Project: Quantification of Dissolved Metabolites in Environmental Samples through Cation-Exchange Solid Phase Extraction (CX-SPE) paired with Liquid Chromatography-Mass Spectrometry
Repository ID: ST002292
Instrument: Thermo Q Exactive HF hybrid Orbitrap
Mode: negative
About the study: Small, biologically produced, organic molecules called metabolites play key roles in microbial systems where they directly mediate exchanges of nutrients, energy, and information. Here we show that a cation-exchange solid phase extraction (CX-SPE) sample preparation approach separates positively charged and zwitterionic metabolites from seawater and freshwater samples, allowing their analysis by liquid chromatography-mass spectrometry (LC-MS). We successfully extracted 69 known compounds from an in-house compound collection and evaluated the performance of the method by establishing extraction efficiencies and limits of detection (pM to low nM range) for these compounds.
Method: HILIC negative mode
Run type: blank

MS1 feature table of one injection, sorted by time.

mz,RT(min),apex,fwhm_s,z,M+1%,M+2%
138.019,18.14,7.6e4,96,-,-,-
116.928,18.15,3.4e5,60,-,-,-
143.915,18.15,1.0e5,4,-,-,-
212.132,18.17,6.3e4,12,-,-,-
124.051,18.24,3.0e5,138,-,-,-
61.116,18.27,1.6e5,10,-,-,-
61.017,18.27,1.0e5,7,-,-,-
143.035,18.27,7.5e4,10,-,-,-
206.068,18.27,4.1e4,7,-,-,-
227.098,18.30,4.8e4,6,-,-,-
96.976,18.32,3.3e5,87,-,-,-
141.000,18.33,1.5e5,157,-,-,-
197.083,18.38,4.8e4,24,-,-,-
212.016,18.40,6.0e4,40,-,-,-
79.956,18.40,4.1e4,42,-,-,-
196.976,18.42,1.9e5,11,-,-,-
61.116,18.42,1.5e5,22,-,-,-
152.986,18.42,4.0e4,9,-,-,-
101.023,18.43,8.3e4,14,-,-,-
122.054,18.45,4.1e4,33,-,-,-
172.070,18.46,4.4e4,52,-,-,-
232.925,18.51,1.2e5,7,-,-,-
99.925,18.51,9.6e4,8,-,-,-
143.915,18.51,7.9e4,11,-,-,-
134.864,18.51,6.6e4,9,-,-,-
227.099,18.53,4.9e4,12,-,-,-
194.940,18.53,4.4e4,26,-,-,-
100.003,18.56,6.3e4,38,-,-,-
312.012,18.65,5.8e4,47,-,-,-
272.019,18.65,4.6e4,20,-,-,-
132.039,18.66,5.0e4,11,-,-,-
123.055,18.68,3.5e5,184,-,-,-
139.050,18.68,1.2e5,75,-,-,-
61.017,18.68,1.1e5,10,-,-,-
117.020,18.68,9.2e4,6,-,-,-
114.935,18.68,7.2e4,13,-,-,-
199.062,18.68,6.7e4,22,-,-,-
141.030,18.68,6.6e4,16,-,-,-
244.084,18.68,5.9e4,9,-,-,-
125.899,18.68,5.0e4,27,-,-,-
230.069,18.68,5.0e4,25,-,-,-
178.073,18.68,4.7e4,10,-,-,-
118.004,18.68,4.6e4,22,-,-,-
181.073,18.68,4.1e4,38,-,-,-
227.104,18.70,4.7e4,13,-,-,-
61.027,18.71,7.1e4,22,-,-,-
61.009,18.73,4.8e4,14,-,-,-
188.094,18.73,4.2e4,18,-,-,-
119.035,18.76,4.7e4,21,-,-,-
96.976,18.78,3.2e5,34,-,-,-
176.065,18.78,4.0e4,20,-,-,-
212.132,18.81,7.2e4,48,-,-,-
61.116,18.84,1.4e5,17,-,-,-
135.944,18.91,3.2e5,50,-,-,-
61.027,18.91,5.9e4,9,-,-,-
131.043,18.91,5.3e4,17,-,-,-
225.004,18.94,6.6e4,12,-,-,-
61.001,18.97,2.0e5,16,-,-,-
212.019,19.01,7.3e4,21,-,-,-
147.030,19.06,9.9e4,9,-,-,-
147.056,19.06,6.4e4,23,-,-,-
143.035,19.06,6.4e4,10,-,-,-
122.024,19.06,5.2e4,27,-,-,-
146.046,19.06,5.0e4,19,-,-,-
218.105,19.06,4.6e4,14,-,-,-
215.010,19.06,4.4e4,91,-,-,-
91.021,19.07,1.1e5,318,-,-,-
181.073,19.07,4.8e4,23,-,-,-
224.094,19.07,4.7e4,42,-,-,-
144.020,19.07,4.1e4,18,-,-,-
61.027,19.09,6.1e4,11,-,-,-
182.047,19.09,4.5e4,29,-,-,-
125.899,19.11,5.2e4,37,-,-,-
100.039,19.12,1.5e5,210,-,-,-
212.016,19.12,5.7e4,16,-,-,-
227.095,19.12,4.6e4,25,-,-,-
160.070,19.12,4.5e4,35,-,-,-
267.100,19.14,4.9e4,15,-,-,-
152.035,19.14,4.4e4,14,-,-,-
206.068,19.14,4.3e4,20,-,-,-
152.082,19.14,4.1e4,9,-,-,-
212.131,19.15,6.8e4,14,-,-,-
172.070,19.17,4.0e4,25,-,-,-
114.935,19.19,8.0e4,22,-,-,-
205.997,19.19,4.5e4,13,-,-,-
118.941,19.24,3.1e5,177,-,-,-
227.098,19.25,5.7e4,45,-,-,-
108.032,19.29,4.1e4,25,-,-,-
114.935,19.32,6.7e4,10,-,-,-
159.011,19.35,4.4e4,14,-,-,-
61.027,19.38,5.5e4,13,-,-,-
212.133,19.38,5.4e4,12,-,-,-
134.864,19.38,5.0e4,25,-,-,-
96.976,19.40,3.1e5,32,-,-,-
61.116,19.45,1.2e5,12,-,-,-
225.004,19.47,9.2e4,13,-,-,-
61.002,19.50,1.3e5,12,-,-,-
244.976,19.52,6.2e4,12,-,-,-
123.067,19.53,4.3e4,20,-,-,-
114.935,19.58,7.3e4,9,-,-,-
197.083,19.58,5.8e4,16,-,-,-
61.027,19.58,5.0e4,13,-,-,-
119.043,19.62,4.5e4,33,-,-,-
61.004,19.62,4.1e4,8,-,-,-
100.039,19.67,1.3e5,49,-,-,-
61.010,19.67,4.1e4,10,-,-,-
204.989,19.68,2.7e5,18,2,24,-
262.908,19.68,4.4e4,48,-,-,-
194.057,19.71,4.1e4,30,-,-,-
98.024,19.73,3.1e5,182,-,-,-
61.027,19.73,7.1e4,29,-,-,-
116.034,19.75,6.5e4,49,-,-,-
96.019,19.75,4.8e4,12,-,-,-
214.080,19.77,2.7e5,594,-,-,-
141.000,19.77,1.5e5,132,-,-,-
210.079,19.77,1.1e5,20,-,-,-
212.018,19.77,8.0e4,76,-,-,-
114.935,19.77,7.9e4,16,-,-,-
157.011,19.77,6.7e4,24,-,-,-
211.062,19.77,5.0e4,21,-,-,-
61.002,19.78,2.9e5,5,-,-,-
166.957,19.78,2.0e5,385,-,-,-
93.019,19.78,5.6e4,26,-,-,-
195.052,19.78,5.3e4,45,-,-,-
176.065,19.78,4.6e4,26,-,-,-
132.039,19.78,4.6e4,14,-,-,-
163.070,19.78,4.4e4,35,-,-,-
157.123,19.80,2.2e5,569,-,-,-
212.132,19.80,7.7e4,34,-,-,-
101.060,19.81,1.8e5,196,-,-,-
61.116,19.81,1.6e5,15,-,-,-
61.996,19.86,3.4e5,65,-,-,-
143.071,19.88,5.2e4,60,-,-,-
158.072,19.90,7.6e4,20,-,-,-
212.016,19.90,6.3e4,16,-,-,-
158.055,19.90,4.9e4,68,-,-,-
184.062,19.91,1.5e5,38,-,-,-
96.008,19.91,1.2e5,85,-,-,-
225.089,19.91,9.3e4,28,-,-,-
117.020,19.91,9.3e4,16,-,-,-
239.105,19.91,6.0e4,10,-,-,-
227.098,19.93,5.1e4,37,-,-,-
370.864,19.99,8.0e4,52,-,-,-
114.935,19.99,7.6e4,10,-,-,-
61.017,20.01,1.5e5,7,-,-,-
61.116,20.01,1.4e5,10,-,-,-
61.009,20.01,4.5e4,14,-,-,-
61.998,20.03,7.6e4,59,-,-,-
119.060,20.06,1.0e5,113,-,-,-
141.066,20.06,6.9e4,17,-,-,-
108.032,20.06,4.6e4,8,-,-,-
61.010,20.06,4.5e4,4,-,-,-
157.011,20.08,4.5e4,9,-,-,-
94.004,20.09,1.5e5,18,-,-,-
94.040,20.09,8.1e4,29,-,-,-
170.047,20.09,7.2e4,49,-,-,-
136.014,20.09,5.8e4,18,-,-,-
92.013,20.09,5.6e4,54,-,-,-
167.046,20.09,5.3e4,10,-,-,-
121.003,20.09,4.7e4,11,-,-,-
125.071,20.09,4.7e4,72,-,-,-
109.003,20.09,4.5e4,24,-,-,-
149.083,20.09,4.4e4,15,-,-,-
215.010,20.09,4.3e4,49,-,-,-
61.001,20.11,1.9e5,7,-,-,-
61.027,20.11,6.0e4,19,-,-,-
82.960,20.11,4.1e4,32,-,-,-
506.833,20.14,6.2e4,32,-,-,-
227.095,20.14,5.2e4,21,-,-,-
138.030,20.16,1.4e5,38,-,-,-
61.027,20.16,6.1e4,15,-,-,-
118.004,20.16,4.4e4,78,-,-,-
124.039,20.16,4.1e4,99,-,-,-
173.083,20.17,1.9e5,19,-,-,-
174.078,20.17,8.2e4,24,-,-,-
155.036,20.17,7.5e4,25,-,-,-
146.965,20.17,7.1e4,94,-,-,-
223.073,20.17,4.9e4,17,-,-,-
182.047,20.17,4.8e4,24,-,-,-
181.052,20.17,4.1e4,10,-,-,-
400.869,20.19,1.7e5,158,-,-,-
227.105,20.19,4.8e4,6,-,-,-
96.976,20.22,3.4e5,116,-,-,-
146.072,20.22,1.8e5,112,-,-,-
120.019,20.22,1.4e5,32,-,-,-
137.046,20.22,9.4e4,29,-,-,-
115.014,20.22,7.5e4,22,-,-,-
114.935,20.22,7.3e4,16,-,-,-
220.084,20.22,6.5e4,37,-,-,-
137.071,20.22,5.1e4,17,-,-,-
212.133,20.24,5.7e4,10,-,-,-
125.899,20.32,5.0e4,25,-,-,-
242.978,20.34,4.2e4,7,-,-,-
61.027,20.37,7.4e4,12,-,-,-
161.046,20.39,3.4e5,21,-,-,-
113.023,20.39,4.7e4,23,-,-,-
118.008,20.39,4.2e4,43,-,-,-
180.926,20.40,5.4e4,78,-,-,-
267.100,20.40,4.4e4,35,-,-,-
271.096,20.40,4.1e4,10,-,-,-
206.163,20.42,4.2e4,108,-,-,-
183.067,20.44,1.2e5,73,-,-,-
185.046,20.44,5.9e4,12,-,-,-
131.043,20.44,4.9e4,10,-,-,-
192.089,20.44,4.0e4,38,-,-,-
188.094,20.45,5.2e4,14,-,-,-
61.005,20.45,4.7e4,29,-,-,-
102.019,20.45,4.3e4,37,-,-,-
246.898,20.45,4.2e4,23,-,-,-
107.060,20.45,4.1e4,22,-,-,-
61.017,20.47,9.1e4,6,-,-,-
132.867,20.47,7.5e4,94,-,-,-
216.089,20.48,1.8e5,72,-,-,-
191.057,20.48,1.4e5,74,-,-,-
159.030,20.48,1.1e5,21,-,-,-
143.035,20.48,7.1e4,11,-,-,-
135.038,20.48,6.5e4,10,-,-,-
219.089,20.48,6.3e4,51,-,-,-
192.077,20.48,5.7e4,18,-,-,-
66.017,20.48,5.2e4,12,-,-,-
227.098,20.48,5.2e4,9,-,-,-
178.934,20.48,4.9e4,89,-,-,-
109.003,20.48,4.8e4,10,-,-,-
218.105,20.48,4.3e4,95,-,-,-
61.017,20.50,1.5e5,8,-,-,-
155.946,20.50,4.7e4,141,-,-,-
310.878,20.52,6.9e4,140,-,-,-
173.035,20.53,5.2e4,35,-,-,-
172.062,20.55,2.4e5,103,-,-,-
164.082,20.55,1.2e5,85,-,-,-
181.073,20.55,6.3e4,27,-,-,-
89.013,20.57,1.9e5,83,-,-,-
101.035,20.57,9.8e4,125,-,-,-
114.935,20.57,7.9e4,18,-,-,-
211.074,20.57,7.3e4,30,-,-,-
117.045,20.57,7.2e4,11,-,-,-
218.068,20.57,6.5e4,8,-,-,-
240.089,20.57,5.6e4,118,-,-,-
139.062,20.57,5.1e4,66,-,-,-
92.049,20.62,1.7e5,57,-,-,-
211.276,20.62,5.0e4,48,-,-,-
129.091,20.63,1.1e5,189,-,-,-
114.935,20.65,7.1e4,6,-,-,-
286.891,20.65,4.2e4,72,-,-,-
212.131,20.68,7.2e4,36,-,-,-
347.886,20.70,6.7e4,14,-,-,-
125.899,20.70,5.5e4,23,-,-,-
61.027,20.71,7.9e4,22,-,-,-
61.116,20.73,1.7e5,7,-,-,-
61.036,20.73,6.4e4,45,-,-,-
227.098,20.73,5.1e4,20,-,-,-
244.906,20.75,1.1e5,91,-,-,-
66.017,20.76,4.6e4,7,-,-,-
87.019,20.78,9.5e4,136,-,-,-
189.078,20.80,3.4e5,93,-,-,-
186.078,20.80,3.1e5,113,1,8,-
179.057,20.80,1.5e5,61,-,-,-
228.089,20.80,1.2e5,21,-,-,-
104.024,20.80,1.2e5,10,-,-,-
146.055,20.80,1.0e5,21,-,-,-
137.046,20.80,9.8e4,21,-,-,-
155.045,20.80,7.7e4,7,-,-,-
163.070,20.80,4.5e4,26,-,-,-
96.019,20.80,4.4e4,19,-,-,-
149.046,20.81,3.3e5,114,-,-,-
119.024,20.81,3.2e5,71,-,-,-
160.051,20.81,3.0e5,84,-,-,-
133.040,20.81,2.5e5,113,-,-,-
164.046,20.81,2.3e5,74,-,-,-
150.030,20.81,2.1e5,53,-,-,-
139.050,20.81,2.0e5,56,-,-,-
174.067,20.81,1.9e5,14,-,-,-
135.056,20.81,1.8e5,114,-,-,-
193.073,20.81,1.6e5,49,-,-,-
134.071,20.81,1.5e5,94,-,-,-
117.020,20.81,1.3e5,8,-,-,-
142.040,20.81,1.1e5,38,-,-,-
154.061,20.81,1.1e5,56,-,-,-
226.073,20.81,1.0e5,14,-,-,-
217.073,20.81,9.9e4,19,-,-,-
115.029,20.81,9.7e4,51,-,-,-
92.032,20.81,9.3e4,121,-,-,-
176.057,20.81,8.5e4,7,-,-,-
241.085,20.81,8.3e4,29,-,-,-
255.100,20.81,8.3e4,45,-,-,-
440.861,20.81,8.2e4,58,-,-,-
230.105,20.81,8.2e4,19,-,-,-
229.084,20.81,8.1e4,28,-,-,-
230.068,20.81,8.0e4,6,-,-,-
190.062,20.81,7.9e4,33,-,-,-
147.056,20.81,7.9e4,75,-,-,-
176.082,20.81,7.9e4,57,-,-,-
215.094,20.81,7.1e4,68,-,-,-
156.041,20.81,6.9e4,20,-,-,-
242.105,20.81,6.7e4,17,-,-,-
84.990,20.81,6.7e4,25,-,-,-
237.090,20.81,6.7e4,56,-,-,-
206.068,20.81,6.6e4,15,-,-,-
148.062,20.81,6.4e4,33,-,-,-
121.059,20.81,6.3e4,14,-,-,-
246.100,20.81,6.1e4,45,-,-,-
112.051,20.81,6.0e4,17,-,-,-
231.088,20.81,5.9e4,24,-,-,-
163.051,20.81,5.7e4,7,-,-,-
223.073,20.81,5.5e4,39,-,-,-
253.085,20.81,5.4e4,14,-,-,-
215.068,20.81,5.3e4,119,-,-,-
195.067,20.81,5.2e4,19,-,-,-
186.042,20.81,5.1e4,15,-,-,-
251.105,20.81,4.9e4,25,-,-,-
93.028,20.81,4.4e4,88,-,-,-
258.100,20.81,4.3e4,9,-,-,-
195.088,20.81,4.2e4,6,-,-,-
330.871,20.83,9.3e4,46,-,-,-
156.943,20.83,7.9e4,79,-,-,-
436.835,20.83,7.1e4,52,-,-,-
246.898,20.83,4.7e4,8,-,-,-
61.001,20.84,1.9e5,6,-,-,-
212.020,20.84,5.7e4,14,-,-,-
227.105,20.86,5.1e4,24,-,-,-
238.109,20.86,4.4e4,41,-,-,-
416.842,20.89,7.2e4,6,-,-,-
161.083,20.91,1.2e5,112,-,-,-
200.057,20.91,1.1e5,59,-,-,-
172.051,20.91,9.5e4,12,-,-,-
196.063,20.91,8.8e4,74,-,-,-
144.056,20.93,2.3e5,93,-,-,-
188.057,20.93,1.3e5,75,-,-,-
156.056,20.93,1.2e5,24,-,-,-
149.035,20.93,8.7e4,23,-,-,-
243.100,20.93,8.6e4,59,-,-,-
182.047,20.93,5.6e4,25,-,-,-
186.067,20.93,4.5e4,40,-,-,-
120.032,20.93,4.3e4,13,-,-,-
170.072,20.93,4.3e4,9,-,-,-
147.019,21.01,9.0e4,297,-,-,-
99.055,21.01,8.8e4,58,-,-,-
227.094,21.01,7.8e4,39,-,-,-
96.056,21.02,1.7e5,169,-,-,-
129.030,21.02,1.5e5,84,-,-,-
151.062,21.02,1.2e5,60,-,-,-
162.078,21.02,8.4e4,53,-,-,-
114.935,21.02,7.9e4,5,-,-,-
199.073,21.02,6.1e4,23,-,-,-
123.067,21.02,5.7e4,7,-,-,-
109.003,21.02,5.6e4,18,-,-,-
125.071,21.02,5.6e4,23,-,-,-
66.017,21.02,5.1e4,9,-,-,-
137.035,21.04,2.8e5,72,-,-,-
177.078,21.04,2.7e5,114,-,-,-
187.062,21.04,2.7e5,94,-,-,-
202.073,21.04,2.3e5,84,-,-,-
166.062,21.04,2.0e5,74,-,-,-
198.078,21.04,1.9e5,113,-,-,-
84.019,21.04,1.7e5,34,-,-,-
108.039,21.04,1.3e5,55,-,-,-
104.024,21.04,1.2e5,12,-,-,-
151.051,21.04,1.1e5,19,-,-,-
158.046,21.04,1.1e5,53,-,-,-
177.041,21.04,1.1e5,4,-,-,-
135.067,21.04,1.0e5,51,-,-,-
191.094,21.04,1.0e5,113,-,-,-
137.046,21.04,1.0e5,21,-,-,-
158.035,21.04,9.8e4,49,-,-,-
84.027,21.04,9.6e4,35,-,-,-
180.077,21.04,9.6e4,51,-,-,-
203.057,21.04,9.1e4,32,-,-,-
169.051,21.04,7.7e4,55,-,-,-
165.041,21.04,7.2e4,19,-,-,-
189.041,21.04,6.5e4,17,-,-,-
244.084,21.04,5.5e4,54,-,-,-
96.044,21.04,5.4e4,69,-,-,-
234.100,21.04,5.0e4,68,-,-,-
153.066,21.04,4.8e4,101,-,-,-
190.081,21.04,4.6e4,53,-,-,-
61.001,21.07,2.7e5,13,-,-,-
334.897,21.07,2.4e5,179,-,-,-
61.998,21.07,7.1e4,14,-,-,-
194.940,21.07,5.2e4,54,-,-,-
173.957,21.09,1.2e5,185,-,-,-
61.017,21.09,9.8e4,16,-,-,-
262.908,21.09,5.7e4,59,-,-,-
114.935,21.11,7.3e4,8,-,-,-
109.941,21.11,6.8e4,37,-,-,-
227.097,21.11,5.1e4,26,-,-,-
137.940,21.12,2.0e5,87,-,-,-
61.996,21.17,2.9e5,27,-,-,-
138.066,21.19,3.0e5,114,-,-,-
135.030,21.19,1.6e5,21,-,-,-
84.044,21.19,5.6e4,41,-,-,-
66.017,21.19,4.7e4,17,-,-,-
131.043,21.19,4.3e4,25,-,-,-
146.035,21.20,2.4e5,84,-,-,-
94.029,21.20,1.8e5,110,-,-,-
138.030,21.20,1.8e5,45,-,-,-
127.050,21.20,1.7e5,51,-,-,-
147.030,21.20,1.1e5,53,-,-,-
222.915,21.20,6.5e4,57,-,-,-
165.078,21.22,1.2e5,127,-,-,-
350.870,21.22,7.7e4,11,-,-,-
